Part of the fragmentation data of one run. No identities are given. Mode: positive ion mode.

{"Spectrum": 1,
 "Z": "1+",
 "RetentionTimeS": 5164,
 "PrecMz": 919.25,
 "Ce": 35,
 "Mz": [287.03,625.29],
 "h": [100,2]}

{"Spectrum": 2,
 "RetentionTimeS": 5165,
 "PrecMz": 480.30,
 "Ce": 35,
 "Mz": [283.33,294.20,328.89,339.37,417.30,419.05,422.04,461.62,462.27,463.21],
 "h": [3,5,3,71,4,9,3,6,100,3]}

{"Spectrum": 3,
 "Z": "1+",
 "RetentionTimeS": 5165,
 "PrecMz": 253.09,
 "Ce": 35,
 "Mz": [128.91,150.88,193.03,197.15,216.96,225.08,234.59,235.20,238.05,253.09],
 "h": [14,100,10,13,17,14,15,46,13,48]}

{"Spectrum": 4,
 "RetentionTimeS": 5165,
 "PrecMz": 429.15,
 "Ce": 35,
 "Mz": [218.94,235.03,261.14,291.11,306.95,313.15,329.12,383.26,410.40,411.31],
 "h": [6,7,10,64,16,43,100,22,8,16]}

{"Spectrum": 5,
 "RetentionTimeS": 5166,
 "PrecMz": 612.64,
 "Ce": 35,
 "Mz": [292.51,404.06,475.51,509.26,529.29,540.04,552.34,566.15,594.10,595.01],
 "h": [13,32,16,15,14,13,15,100,16,25]}

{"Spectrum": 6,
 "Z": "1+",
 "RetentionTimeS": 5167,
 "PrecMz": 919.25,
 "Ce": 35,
 "Mz": [287.03,581.22,625.07],
 "h": [100,1,1]}

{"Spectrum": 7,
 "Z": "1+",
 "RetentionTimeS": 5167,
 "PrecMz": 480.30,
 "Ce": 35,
 "Mz": [339.26,362.85,409.73,418.97,419.59,444.33,449.94,462.22,463.43,480.67],
 "h": [73,1,2,10,2,2,1,100,2,1]}

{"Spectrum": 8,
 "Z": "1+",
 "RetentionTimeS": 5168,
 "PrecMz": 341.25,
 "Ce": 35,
 "Mz": [108.94,137.01,161.01,247.23,249.15,297.05,301.21,307.19,325.21,326.19],
 "h": [2,1,1,3,3,2,2,8,100,1]}

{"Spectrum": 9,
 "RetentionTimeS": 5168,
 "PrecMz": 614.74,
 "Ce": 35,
 "Mz": [265.76,311.51,427.32,451.22,477.12,491.12,568.30,579.23,596.30,597.20],
 "h": [19,31,24,15,35,17,67,44,100,36]}

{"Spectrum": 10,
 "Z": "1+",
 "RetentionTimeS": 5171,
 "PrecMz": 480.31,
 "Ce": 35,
 "Mz": [155.01,265.19,308.40,321.26,339.28,392.20,419.23,462.25,463.38],
 "h": [1,2,2,1,62,2,6,100,2]}

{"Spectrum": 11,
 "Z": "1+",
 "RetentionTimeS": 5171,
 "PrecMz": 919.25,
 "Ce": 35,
 "Mz": [287.03,581.33],
 "h": [100,2]}

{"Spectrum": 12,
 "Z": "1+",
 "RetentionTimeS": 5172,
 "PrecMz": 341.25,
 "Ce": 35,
 "Mz": [111.03,122.98,149.10,233.04,247.22,249.26,301.10,307.30,315.15,325.19],
 "h": [2,2,2,1,3,2,3,9,1,100]}

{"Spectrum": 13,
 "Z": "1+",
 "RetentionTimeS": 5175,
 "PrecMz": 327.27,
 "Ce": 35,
 "Mz": [143.03,213.07,214.11,228.17,249.15,250.20,282.33,292.15,310.14,311.00],
 "h": [4,3,6,4,3,6,10,4,100,5]}

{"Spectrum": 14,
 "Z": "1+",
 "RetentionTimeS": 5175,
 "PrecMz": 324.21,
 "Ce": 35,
 "Mz": [212.04,268.09,306.12],
 "h": [3,100,2]}

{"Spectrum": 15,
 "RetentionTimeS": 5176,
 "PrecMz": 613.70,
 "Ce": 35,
 "Mz": [295.29,454.79,475.52,495.23,538.95,572.09,577.30,578.33,595.16,595.91],
 "h": [15,16,15,15,15,21,28,20,100,28]}

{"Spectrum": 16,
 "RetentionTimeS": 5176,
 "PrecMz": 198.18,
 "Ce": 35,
 "Mz": [68.82,80.82,82.90,92.82,94.95,96.93,106.96,110.96,120.89,180.10],
 "h": [52,57,100,41,48,88,65,46,83,41]}

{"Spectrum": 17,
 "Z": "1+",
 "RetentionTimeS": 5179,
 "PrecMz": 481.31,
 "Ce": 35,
 "Mz": [198.48,309.15,339.63,340.41,419.72,421.27,423.35,435.03,463.24,481.55],
 "h": [4,8,21,60,8,9,4,5,100,5]}

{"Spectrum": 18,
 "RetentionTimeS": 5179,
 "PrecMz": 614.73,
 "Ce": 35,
 "Mz": [310.24,325.02,479.92,480.97,497.41,556.63,578.97,582.51,596.20,597.19],
 "h": [23,30,19,28,33,19,31,35,100,38]}

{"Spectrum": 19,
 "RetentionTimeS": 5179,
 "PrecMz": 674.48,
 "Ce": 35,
 "Mz": [227.58,335.33,353.97,490.62,504.48,567.40,629.46,631.43,638.87,656.49],
 "h": [42,36,44,36,38,34,37,40,30,100]}

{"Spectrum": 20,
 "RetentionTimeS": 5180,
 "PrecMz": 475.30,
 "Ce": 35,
 "Mz": [351.10,363.19,387.31,415.16,417.31,419.10,449.30,456.40,457.24,459.26],
 "h": [3,30,4,6,4,100,3,4,16,5]}

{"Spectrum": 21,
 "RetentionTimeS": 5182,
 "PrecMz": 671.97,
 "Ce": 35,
 "Mz": [369.06,446.23,516.51,536.31,539.23,584.05,636.41,637.50,653.43,654.50],
 "h": [88,35,33,27,54,25,26,41,100,62]}

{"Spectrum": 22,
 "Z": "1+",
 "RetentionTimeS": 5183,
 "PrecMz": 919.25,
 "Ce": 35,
 "Mz": [287.01,288.10,493.13,623.40,625.25,838.05,845.03],
 "h": [100,27,1,1,1,1,3]}

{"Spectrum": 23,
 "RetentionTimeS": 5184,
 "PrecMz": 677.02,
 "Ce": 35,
 "Mz": [236.84,437.45,482.12,531.65,617.52,632.52,641.01,644.31,658.30,659.44],
 "h": [41,41,46,63,46,62,100,51,72,89]}

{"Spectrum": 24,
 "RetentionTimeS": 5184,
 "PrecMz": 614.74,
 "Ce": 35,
 "Mz": [247.22,253.23,371.20,568.27,569.40,571.44,578.82,579.58,596.26,597.20],
 "h": [35,25,27,26,27,37,43,28,100,95]}

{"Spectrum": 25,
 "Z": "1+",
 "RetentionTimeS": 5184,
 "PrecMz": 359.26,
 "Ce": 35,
 "Mz": [229.14,233.30,247.31,251.25,265.25,271.07,288.81,323.08,331.20,341.22],
 "h": [4,5,7,17,9,4,4,4,4,100]}

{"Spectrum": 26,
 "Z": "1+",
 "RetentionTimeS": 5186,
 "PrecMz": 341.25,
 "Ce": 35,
 "Mz": [106.95,121.03,134.97,187.07,245.14,247.29,295.15,299.18,305.22,323.23],
 "h": [3,5,5,2,3,7,2,2,4,100]}

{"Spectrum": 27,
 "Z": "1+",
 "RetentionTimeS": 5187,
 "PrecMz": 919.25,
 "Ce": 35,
 "Mz": [287.04,288.15,581.39,781.43,854.09,860.05,883.31,901.18],
 "h": [100,22,3,2,1,1,1,2]}

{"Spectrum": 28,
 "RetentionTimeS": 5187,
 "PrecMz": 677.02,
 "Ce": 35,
 "Mz": [255.51,311.18,313.55,404.57,469.89,505.52,585.29,603.43,635.79,658.44],
 "h": [77,59,64,70,75,46,56,91,60,100]}

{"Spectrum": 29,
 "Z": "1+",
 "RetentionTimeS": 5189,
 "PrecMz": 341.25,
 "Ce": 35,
 "Mz": [121.01,134.96,149.09,156.94,187.04,245.09,247.26,299.18,305.30,323.22],
 "h": [5,6,2,2,2,2,8,4,4,100]}

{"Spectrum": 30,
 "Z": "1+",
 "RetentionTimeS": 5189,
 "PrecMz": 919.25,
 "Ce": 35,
 "Mz": [287.01,288.14,781.15,831.65,861.65,902.07],
 "h": [100,35,1,1,1,1]}

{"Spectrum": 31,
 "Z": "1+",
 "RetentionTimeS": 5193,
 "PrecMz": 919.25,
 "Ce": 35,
 "Mz": [287.10],
 "h": [100]}

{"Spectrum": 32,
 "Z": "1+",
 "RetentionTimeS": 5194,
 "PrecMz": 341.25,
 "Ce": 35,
 "Mz": [108.95,123.02,134.92,199.15,247.12,283.16,301.09,307.26,315.31,325.14],
 "h": [1,1,2,1,3,2,2,10,2,100]}

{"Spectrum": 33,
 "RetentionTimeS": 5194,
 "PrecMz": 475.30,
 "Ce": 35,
 "Mz": [253.05,257.03,303.14,363.15,387.33,400.84,419.10,439.38,456.62,457.52],
 "h": [4,3,4,41,4,4,100,8,4,8]}

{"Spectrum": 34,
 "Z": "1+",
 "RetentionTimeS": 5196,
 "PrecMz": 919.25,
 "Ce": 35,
 "Mz": [287.07,624.86],
 "h": [100,1]}

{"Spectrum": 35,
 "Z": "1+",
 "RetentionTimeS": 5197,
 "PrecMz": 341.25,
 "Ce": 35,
 "Mz": [108.96,123.09,172.97,175.06,247.11,273.19,283.10,301.07,307.18,325.21],
 "h": [2,2,2,2,3,2,5,3,5,100]}

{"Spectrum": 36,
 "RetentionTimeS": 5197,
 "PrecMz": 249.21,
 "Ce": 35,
 "Mz": [94.99,100.85,114.87,116.92,172.96,174.90,193.02,219.18,230.90,233.08],
 "h": [6,5,28,16,100,12,5,5,15,69]}

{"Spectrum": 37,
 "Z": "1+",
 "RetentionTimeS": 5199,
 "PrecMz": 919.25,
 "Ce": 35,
 "Mz": [287.11,581.24,625.23],
 "h": [100,2,1]}

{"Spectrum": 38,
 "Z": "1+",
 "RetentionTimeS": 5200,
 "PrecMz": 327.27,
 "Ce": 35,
 "Mz": [144.02,213.04,214.07,227.19,228.14,250.26,267.95,282.14,292.24,310.21],
 "h": [3,3,4,2,3,7,3,8,5,100]}

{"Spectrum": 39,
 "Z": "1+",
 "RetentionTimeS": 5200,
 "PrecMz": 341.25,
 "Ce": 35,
 "Mz": [108.94,123.08,136.91,173.12,247.07,249.16,283.19,301.13,307.25,325.23],
 "h": [3,2,1,3,3,3,4,3,7,100]}

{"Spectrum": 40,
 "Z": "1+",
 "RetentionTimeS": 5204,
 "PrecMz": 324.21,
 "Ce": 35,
 "Mz": [212.05,268.12,288.44,306.22],
 "h": [4,100,1,2]}

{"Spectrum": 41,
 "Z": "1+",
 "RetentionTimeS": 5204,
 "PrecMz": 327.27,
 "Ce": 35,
 "Mz": [110.96,143.03,214.06,228.15,250.07,282.06,292.35,300.05,310.18,311.05],
 "h": [3,3,4,5,4,8,4,3,100,4]}

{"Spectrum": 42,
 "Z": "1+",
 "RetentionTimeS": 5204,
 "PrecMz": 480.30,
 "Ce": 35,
 "Mz": [191.20,339.30,406.20,419.35,420.44,422.43,435.14,436.37,462.15,463.01],
 "h": [9,46,8,6,12,4,3,4,100,13]}

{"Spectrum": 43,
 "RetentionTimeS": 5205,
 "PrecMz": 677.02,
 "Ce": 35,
 "Mz": [304.52,349.41,353.09,400.20,473.18,521.25,533.14,541.30,645.53,658.31],
 "h": [60,43,50,48,54,100,39,58,42,93]}

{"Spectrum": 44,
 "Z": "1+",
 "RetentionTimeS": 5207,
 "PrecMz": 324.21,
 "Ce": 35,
 "Mz": [212.09,268.13,306.19],
 "h": [3,100,2]}

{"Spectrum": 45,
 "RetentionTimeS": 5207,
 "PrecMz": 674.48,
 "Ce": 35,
 "Mz": [350.25,443.96,485.11,568.27,609.77,621.21,631.69,638.02,639.52,656.03],
 "h": [45,33,40,100,34,36,29,42,38,97]}

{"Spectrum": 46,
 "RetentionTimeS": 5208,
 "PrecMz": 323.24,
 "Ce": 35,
 "Mz": [183.09,197.16,263.29,267.15,268.18,277.00,282.03,287.26,291.13,305.15],
 "h": [9,9,13,8,100,11,8,9,8,47]}

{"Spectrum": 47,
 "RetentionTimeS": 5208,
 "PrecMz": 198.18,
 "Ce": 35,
 "Mz": [68.90,80.80,82.88,92.92,94.97,96.88,99.90,106.92,121.01,180.00],
 "h": [35,33,91,41,43,100,32,42,44,43]}

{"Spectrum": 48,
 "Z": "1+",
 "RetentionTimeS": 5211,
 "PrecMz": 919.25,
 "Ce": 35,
 "Mz": [287.05,288.12,581.14,744.23,831.13,901.50],
 "h": [100,36,1,1,2,2]}

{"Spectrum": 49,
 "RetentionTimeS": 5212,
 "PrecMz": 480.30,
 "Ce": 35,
 "Mz": [154.93,307.52,339.32,389.05,419.24,420.19,442.49,448.45,462.18,463.24],
 "h": [10,8,60,9,11,8,10,11,100,16]}

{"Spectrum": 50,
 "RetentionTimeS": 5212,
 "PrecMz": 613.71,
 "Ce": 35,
 "Mz": [442.32,551.61,553.85,567.07,572.20,577.72,594.83,595.52,596.30,604.35],
 "h": [29,35,33,80,45,37,69,96,100,37]}

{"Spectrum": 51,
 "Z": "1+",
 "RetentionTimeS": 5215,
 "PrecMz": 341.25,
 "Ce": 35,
 "Mz": [120.96,135.03,149.03,187.10,245.11,247.18,295.25,299.24,305.27,323.24],
 "h": [5,6,2,3,4,8,3,4,4,100]}

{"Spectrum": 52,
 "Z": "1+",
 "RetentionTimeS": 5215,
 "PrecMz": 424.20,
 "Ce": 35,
 "Mz": [233.14,260.97,263.24,288.93,306.89,388.25,389.29,405.40,406.34,407.23],
 "h": [5,5,3,3,100,12,4,17,15,4]}

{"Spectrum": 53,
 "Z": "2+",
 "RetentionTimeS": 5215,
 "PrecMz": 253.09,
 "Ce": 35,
 "Mz": [128.88,150.89,195.12,197.08,207.05,211.21,225.19,235.15,238.12,253.02],
 "h": [10,100,13,12,20,10,36,71,20,50]}

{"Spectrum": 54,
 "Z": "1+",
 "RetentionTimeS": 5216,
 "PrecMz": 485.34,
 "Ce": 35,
 "Mz": [343.31,359.23,369.21,373.24,383.49,387.27,401.28,429.34,457.40,467.43],
 "h": [32,35,18,26,18,37,33,20,51,100]}

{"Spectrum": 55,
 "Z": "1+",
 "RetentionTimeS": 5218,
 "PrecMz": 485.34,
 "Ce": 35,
 "Mz": [331.28,341.29,343.26,357.21,359.24,386.26,387.32,401.33,457.32,467.35],
 "h": [17,17,36,26,36,19,36,19,53,100]}

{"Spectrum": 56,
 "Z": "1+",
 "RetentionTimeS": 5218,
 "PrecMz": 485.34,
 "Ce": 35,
 "Mz": [343.22,344.25,358.23,359.33,360.34,387.29,457.48,458.47,467.36,468.37],
 "h": [32,38,33,31,35,48,48,51,61,100]}

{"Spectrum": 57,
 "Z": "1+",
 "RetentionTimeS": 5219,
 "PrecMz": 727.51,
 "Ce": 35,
 "Mz": [571.34,573.42,583.11,585.38,599.40,601.59,671.42,681.51,699.48,709.44],
 "h": [15,18,15,18,65,17,59,19,45,100]}

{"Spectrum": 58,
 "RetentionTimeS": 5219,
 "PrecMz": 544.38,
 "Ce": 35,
 "Mz": [357.37,398.19,416.17,434.48,470.41,498.42,503.35,508.37,516.44,526.36],
 "h": [7,10,47,10,7,21,8,14,15,100]}

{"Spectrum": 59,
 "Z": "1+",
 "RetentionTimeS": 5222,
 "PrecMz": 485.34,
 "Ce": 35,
 "Mz": [343.17,357.19,359.34,369.33,373.25,386.27,387.24,429.32,457.46,467.29],
 "h": [39,25,35,18,19,17,35,19,52,100]}

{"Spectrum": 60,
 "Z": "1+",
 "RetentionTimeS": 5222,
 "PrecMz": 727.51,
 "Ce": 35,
 "Mz": [573.47,581.39,585.38,599.38,601.43,629.53,671.50,681.50,699.53,709.55],
 "h": [14,14,17,66,23,11,61,16,39,100]}

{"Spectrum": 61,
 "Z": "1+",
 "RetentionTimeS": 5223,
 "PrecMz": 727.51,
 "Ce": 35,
 "Mz": [583.43,585.45,599.42,600.42,601.41,671.38,672.50,699.57,709.44,710.51],
 "h": [15,15,60,24,22,54,16,34,100,32]}

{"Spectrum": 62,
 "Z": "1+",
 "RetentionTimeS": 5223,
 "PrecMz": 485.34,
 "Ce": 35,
 "Mz": [343.30,344.27,357.31,359.28,373.23,387.31,457.38,458.38,467.37,468.38],
 "h": [48,31,31,48,33,59,66,60,97,100]}

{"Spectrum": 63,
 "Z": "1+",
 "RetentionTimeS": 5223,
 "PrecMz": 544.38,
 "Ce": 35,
 "Mz": [398.32,416.28,418.38,434.40,444.20,445.38,488.48,498.48,516.53,526.35],
 "h": [9,32,8,10,8,11,9,27,13,100]}

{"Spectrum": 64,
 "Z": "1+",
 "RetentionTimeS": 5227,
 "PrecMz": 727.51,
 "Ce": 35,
 "Mz": [571.41,573.46,583.40,585.49,599.36,601.46,671.33,681.55,699.49,709.47],
 "h": [12,13,12,12,56,21,53,14,30,100]}

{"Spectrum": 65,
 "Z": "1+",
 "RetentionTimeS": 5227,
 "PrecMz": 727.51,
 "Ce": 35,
 "Mz": [585.39,599.36,600.42,601.51,671.54,672.56,699.57,700.49,709.47,710.57],
 "h": [18,70,27,29,48,17,32,23,100,51]}

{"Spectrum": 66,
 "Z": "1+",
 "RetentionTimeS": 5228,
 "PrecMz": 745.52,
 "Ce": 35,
 "Mz": [573.54,599.54,601.42,603.41,617.52,689.48,699.59,709.52,717.63,727.44],
 "h": [7,13,7,8,27,10,9,17,7,100]}

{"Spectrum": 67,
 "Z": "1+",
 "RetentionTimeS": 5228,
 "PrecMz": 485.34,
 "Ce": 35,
 "Mz": [343.22,344.26,358.30,359.28,360.27,387.30,457.38,458.41,467.34,468.41],
 "h": [35,33,28,37,34,50,44,48,40,100]}

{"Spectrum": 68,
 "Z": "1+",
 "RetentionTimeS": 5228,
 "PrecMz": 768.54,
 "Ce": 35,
 "Mz": [614.55,622.41,640.40,642.47,709.62,712.48,726.61,727.60,740.46,750.52],
 "h": [15,14,100,20,13,67,16,14,48,82]}

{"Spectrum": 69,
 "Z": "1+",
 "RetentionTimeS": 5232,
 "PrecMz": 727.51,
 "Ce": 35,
 "Mz": [573.51,599.42,600.40,601.44,671.49,672.52,699.51,700.61,709.49,710.57],
 "h": [21,67,39,32,52,34,34,30,100,54]}

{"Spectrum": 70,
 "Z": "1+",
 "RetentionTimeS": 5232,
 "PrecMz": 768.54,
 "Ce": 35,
 "Mz": [614.54,622.39,639.89,640.51,642.57,711.99,712.59,727.49,740.75,750.48],
 "h": [19,19,29,95,25,21,70,27,37,100]}

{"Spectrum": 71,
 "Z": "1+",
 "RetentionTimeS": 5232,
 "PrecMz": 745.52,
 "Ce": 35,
 "Mz": [573.44,599.41,617.30,671.53,689.40,699.45,709.56,717.40,726.84,727.46],
 "h": [7,18,28,10,13,11,19,8,6,100]}

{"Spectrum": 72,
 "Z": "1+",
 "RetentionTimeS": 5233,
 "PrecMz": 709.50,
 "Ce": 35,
 "Mz": [567.42,581.34,582.46,583.43,597.34,610.40,611.41,653.45,681.43,691.60],
 "h": [42,95,28,58,25,30,45,87,100,91]}

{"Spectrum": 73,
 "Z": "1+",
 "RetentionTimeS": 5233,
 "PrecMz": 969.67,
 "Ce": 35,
 "Mz": [815.46,823.54,825.61,827.54,841.51,843.54,913.58,923.67,941.61,951.58],
 "h": [13,15,13,18,65,17,68,19,37,100]}

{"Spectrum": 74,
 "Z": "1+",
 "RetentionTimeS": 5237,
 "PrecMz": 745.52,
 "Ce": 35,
 "Mz": [599.40,601.42,603.37,617.36,671.46,689.43,699.50,709.53,717.50,727.46],
 "h": [22,7,6,27,8,13,9,20,9,100]}

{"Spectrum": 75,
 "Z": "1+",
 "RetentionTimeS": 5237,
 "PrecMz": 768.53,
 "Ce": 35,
 "Mz": [614.46,640.41,642.49,686.53,709.54,712.52,726.62,727.57,740.66,750.48],
 "h": [18,100,23,14,21,72,18,17,32,92]}

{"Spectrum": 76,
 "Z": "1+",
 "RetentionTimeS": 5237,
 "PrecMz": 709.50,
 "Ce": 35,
 "Mz": [555.45,567.44,581.38,583.47,610.42,611.40,625.46,653.40,681.44,691.49],
 "h": [26,30,81,47,25,31,20,82,100,92]}

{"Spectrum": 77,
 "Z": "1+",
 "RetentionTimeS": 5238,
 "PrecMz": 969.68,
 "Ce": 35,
 "Mz": [813.62,815.52,827.67,841.48,843.56,895.74,913.70,923.61,941.56,951.61],
 "h": [12,13,11,60,14,15,56,13,34,100]}

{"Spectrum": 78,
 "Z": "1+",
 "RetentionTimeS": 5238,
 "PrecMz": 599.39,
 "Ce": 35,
 "Mz": [445.33,457.35,471.20,473.34,487.33,500.30,501.33,543.41,571.41,581.42],
 "h": [17,28,50,31,17,27,29,38,80,100]}

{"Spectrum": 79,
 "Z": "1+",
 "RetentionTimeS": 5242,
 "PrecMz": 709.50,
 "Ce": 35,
 "Mz": [567.48,581.32,582.48,583.40,610.45,611.43,653.55,680.93,681.56,691.48],
 "h": [30,96,30,48,30,38,69,26,82,100]}

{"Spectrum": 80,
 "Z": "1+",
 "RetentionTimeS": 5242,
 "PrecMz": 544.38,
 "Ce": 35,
 "Mz": [416.30,434.40,444.19,445.32,470.34,488.45,498.47,515.56,516.51,526.33],
 "h": [27,9,8,11,8,8,22,8,13,100]}

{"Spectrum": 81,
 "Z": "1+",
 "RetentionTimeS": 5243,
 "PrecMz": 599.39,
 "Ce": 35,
 "Mz": [445.37,457.29,471.21,473.30,487.31,500.32,501.27,543.42,571.47,581.36],
 "h": [17,24,49,27,18,23,22,35,62,100]}

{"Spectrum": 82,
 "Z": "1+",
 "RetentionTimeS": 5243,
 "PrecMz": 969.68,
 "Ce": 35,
 "Mz": [815.61,823.47,825.52,841.50,843.65,895.72,913.56,923.69,941.68,951.60],
 "h": [11,15,11,64,16,14,56,13,35,100]}

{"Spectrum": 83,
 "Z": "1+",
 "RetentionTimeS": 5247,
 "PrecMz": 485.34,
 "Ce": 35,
 "Mz": [331.33,341.22,343.22,357.22,359.24,369.26,387.26,429.32,457.34,467.44],
 "h": [21,22,44,31,45,23,35,22,62,100]}

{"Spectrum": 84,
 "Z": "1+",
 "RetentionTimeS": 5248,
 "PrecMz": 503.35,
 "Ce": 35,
 "Mz": [299.32,343.11,358.27,359.27,361.19,397.48,457.41,475.49,485.38,486.43],
 "h": [9,13,10,8,16,9,9,16,100,10]}

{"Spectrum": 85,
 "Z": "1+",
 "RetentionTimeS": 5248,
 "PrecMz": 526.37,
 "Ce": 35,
 "Mz": [384.32,398.20,400.28,412.35,427.29,428.32,470.38,480.43,498.44,508.42],
 "h": [18,51,22,27,19,20,50,18,36,100]}

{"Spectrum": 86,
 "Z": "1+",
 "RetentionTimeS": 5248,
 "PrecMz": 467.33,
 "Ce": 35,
 "Mz": [257.17,325.22,339.19,341.18,355.30,368.36,369.28,383.34,439.39,449.37],
 "h": [26,28,39,51,48,56,100,64,66,76]}

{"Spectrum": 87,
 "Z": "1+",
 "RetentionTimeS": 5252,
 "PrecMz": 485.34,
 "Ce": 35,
 "Mz": [259.15,331.35,341.22,343.23,357.23,359.23,387.35,401.22,457.40,467.46],
 "h": [15,19,17,30,25,37,27,19,44,100]}

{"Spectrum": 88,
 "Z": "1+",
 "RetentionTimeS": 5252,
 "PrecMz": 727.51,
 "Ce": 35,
 "Mz": [571.38,573.42,583.39,599.35,601.41,653.67,671.45,681.60,699.66,709.48],
 "h": [15,15,17,70,33,14,66,15,26,100]}

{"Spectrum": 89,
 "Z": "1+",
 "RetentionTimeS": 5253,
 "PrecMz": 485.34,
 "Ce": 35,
 "Mz": [343.23,344.31,358.23,359.27,387.27,388.29,457.34,458.40,467.44,468.47],
 "h": [42,40,35,39,43,28,56,62,77,100]}

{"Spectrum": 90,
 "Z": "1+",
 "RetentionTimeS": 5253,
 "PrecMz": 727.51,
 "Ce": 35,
 "Mz": [585.46,599.47,600.40,629.46,671.57,672.48,699.48,700.69,709.55,710.48],
 "h": [31,68,54,35,55,42,59,46,100,69]}

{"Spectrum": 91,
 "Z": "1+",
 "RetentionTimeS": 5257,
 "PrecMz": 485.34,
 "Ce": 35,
 "Mz": [341.23,343.22,357.21,359.29,369.25,387.25,400.89,429.46,457.45,467.36],
 "h": [26,43,31,40,18,37,20,24,37,100]}

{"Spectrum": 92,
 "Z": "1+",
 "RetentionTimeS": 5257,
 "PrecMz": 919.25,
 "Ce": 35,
 "Mz": [287.03],
 "h": [100]}

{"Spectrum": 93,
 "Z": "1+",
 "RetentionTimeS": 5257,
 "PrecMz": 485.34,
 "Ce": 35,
 "Mz": [344.22,346.18,358.28,360.31,386.34,430.49,444.17,457.21,458.32,468.25],
 "h": [16,13,13,28,13,15,13,20,30,100]}

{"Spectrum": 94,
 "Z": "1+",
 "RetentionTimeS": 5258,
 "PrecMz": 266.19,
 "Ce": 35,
 "Mz": [181.00,181.98,194.00,195.00,196.05,208.08,209.08,210.05,222.14,266.19],
 "h": [49,100,63,100,60,45,24,29,24,25]}

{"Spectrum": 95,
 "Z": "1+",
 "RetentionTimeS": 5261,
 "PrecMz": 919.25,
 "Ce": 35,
 "Mz": [287.06,435.54,806.48],
 "h": [100,1,1]}

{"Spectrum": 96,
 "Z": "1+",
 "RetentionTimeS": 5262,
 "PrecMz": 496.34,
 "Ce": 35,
 "Mz": [183.99,281.92,331.20,383.12,384.13,412.21,440.23,451.50,478.33,479.16],
 "h": [100,1,1,1,1,1,2,1,73,2]}

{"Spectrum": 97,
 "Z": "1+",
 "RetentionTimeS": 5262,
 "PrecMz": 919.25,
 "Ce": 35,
 "Mz": [287.08,288.04,581.84,653.29,668.78,845.64,866.14,870.63,901.38],
 "h": [100,42,2,1,2,1,2,1,1]}

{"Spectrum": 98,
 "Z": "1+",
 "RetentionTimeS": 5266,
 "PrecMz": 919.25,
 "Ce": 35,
 "Mz": [287.02],
 "h": [100]}

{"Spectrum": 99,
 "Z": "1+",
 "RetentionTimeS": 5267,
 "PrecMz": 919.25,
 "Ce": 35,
 "Mz": [287.03,288.00,582.19,902.42],
 "h": [100,23,1,1]}

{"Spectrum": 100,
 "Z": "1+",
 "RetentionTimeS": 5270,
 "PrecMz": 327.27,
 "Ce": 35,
 "Mz": [129.92,155.01,214.05,227.12,228.08,250.21,282.16,292.35,310.19,311.12],
 "h": [3,2,2,3,2,8,8,3,100,3]}

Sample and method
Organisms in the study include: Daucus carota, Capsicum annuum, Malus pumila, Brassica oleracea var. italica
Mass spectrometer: LTQ-FT (Thermo Fisher Scientific)
Sample: tissue: root; isolate: KDRI2022_SE62_KP004; organism: Daucus carota
Data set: LC-MS analysis of 15 vegetables and fruits
Repository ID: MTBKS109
